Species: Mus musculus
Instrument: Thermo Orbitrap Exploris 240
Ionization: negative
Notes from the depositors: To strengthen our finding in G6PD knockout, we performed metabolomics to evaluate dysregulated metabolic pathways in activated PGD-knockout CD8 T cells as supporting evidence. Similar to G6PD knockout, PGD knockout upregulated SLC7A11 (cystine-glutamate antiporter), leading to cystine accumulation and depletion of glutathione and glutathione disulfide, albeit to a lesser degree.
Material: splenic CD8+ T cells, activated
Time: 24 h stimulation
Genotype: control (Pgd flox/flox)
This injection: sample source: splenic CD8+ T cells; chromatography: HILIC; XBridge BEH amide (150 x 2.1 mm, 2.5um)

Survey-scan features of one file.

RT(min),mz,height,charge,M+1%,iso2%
11.14,119.035,2.8e6,-,-,-
11.16,179.056,2.6e7,1,7,28
11.16,215.033,4.4e6,-,-,-
11.16,161.046,3.6e6,1,6,-
11.16,141.017,1.8e6,1,4,-
11.16,217.030,1.5e6,-,-,-
11.16,131.035,1.0e6,-,-,-
11.18,181.071,7.8e6,-,-,-
11.18,245.043,1.1e6,1,6,2
11.18,145.042,7.4e5,-,-,-
11.20,113.025,4.1e6,-,-,-
11.20,119.035,3.8e6,-,-,-
11.20,141.017,1.7e6,1,4,1
11.22,101.024,9.5e6,1,4,-
11.26,181.071,8.8e6,1,6,2
11.26,113.025,5.6e6,-,-,-
11.26,180.060,3.0e6,-,-,-
11.28,89.024,1.9e7,-,-,-
11.28,215.033,8.6e6,1,7,33
11.28,141.017,1.8e6,-,-,-
11.28,217.048,7.4e5,1,7,29
11.28,219.037,6.7e5,1,4,-
11.30,161.046,6.0e6,-,-,-
11.30,91.031,1.8e6,1,1,-
11.30,163.052,1.5e6,1,4,-
11.30,103.031,6.3e5,-,-,-
11.32,71.014,7.4e6,1,4,11
11.32,113.025,6.2e6,1,6,24
11.32,131.035,1.8e6,-,-,-
11.32,87.009,1.2e6,-,-,-
11.35,239.077,6.9e6,1,9,26
11.35,359.118,6.6e6,1,13,-
11.35,119.035,6.4e6,1,4,7
11.35,361.125,3.5e6,1,10,13
11.37,179.056,5.0e7,1,7,28
11.37,89.024,1.9e7,1,4,-
11.37,145.014,2.4e6,1,5,2
11.37,149.046,1.2e6,1,17,10
11.39,89.024,1.8e7,1,4,-
11.39,101.024,1.1e7,1,4,5
11.39,143.035,4.6e6,1,6,24
11.39,114.056,2.9e6,-,-,-
11.39,115.031,1.5e6,-,-,-
11.42,227.693,1.5e6,-,-,-
11.47,143.035,4.3e6,-,-,-
11.47,369.111,2.1e6,1,10,12
11.47,366.108,9.8e5,-,-,-
11.49,71.014,6.2e6,1,4,-
11.49,367.104,4.2e6,1,12,-
11.49,294.120,2.5e6,1,11,25
11.51,114.056,5.0e6,1,4,-
11.56,215.033,4.6e6,-,-,-
11.56,115.004,1.6e6,-,-,-
11.58,94.981,6.2e5,-,-,-
11.63,115.004,4.8e6,1,5,1
11.66,114.056,2.3e6,-,-,-
12.18,141.017,1.2e6,-,-,-
12.29,89.025,8.9e5,-,-,-
12.36,194.906,8.9e5,-,-,-
12.42,94.981,8.8e5,-,-,-
12.42,108.013,8.2e5,1,2,3
12.42,118.023,6.4e5,1,10,-
12.48,117.019,1.8e7,1,5,1
12.48,89.024,2.1e6,-,-,-
12.48,73.030,1.9e6,1,3,-
12.48,108.013,7.9e5,1,2,3
12.51,130.051,1.0e6,-,-,-
12.53,194.906,6.6e5,-,-,-
12.59,174.041,2.1e6,1,7,1
12.59,94.981,8.4e5,-,-,-
12.59,147.030,6.5e5,1,5,-
12.64,118.051,2.4e6,-,-,-
12.67,130.051,3.7e6,1,5,-
12.67,141.017,1.0e6,-,-,-
12.67,88.040,8.7e5,1,2,-
12.71,130.051,3.6e6,1,5,-
12.74,118.051,2.9e6,1,4,-
12.74,103.004,8.1e5,1,2,-
12.74,94.981,6.5e5,-,-,-
12.79,103.004,7.7e5,1,2,-
12.79,94.981,6.7e5,-,-,-
12.84,130.051,2.4e6,-,-,-
12.84,118.051,1.9e6,-,-,-
12.84,194.906,7.5e5,-,-,-
12.89,141.017,1.2e6,-,-,-
12.93,133.014,4.0e7,1,5,1
12.93,382.073,6.4e5,1,12,7
12.96,115.004,3.4e6,1,5,1
12.96,134.018,2.3e6,1,17,1
12.98,133.014,4.4e7,1,5,1
13.00,89.024,2.2e6,-,-,-
13.02,352.995,1.6e6,1,9,57
13.02,356.991,6.2e5,1,9,2
13.04,89.024,5.4e6,-,-,-
13.04,145.062,1.3e6,-,-,-
13.04,236.988,9.0e5,1,4,-
13.06,146.046,4.5e7,1,6,2
13.06,74.025,1.0e6,1,3,-
13.06,304.061,9.6e5,1,10,4
13.06,168.028,7.4e5,1,5,-
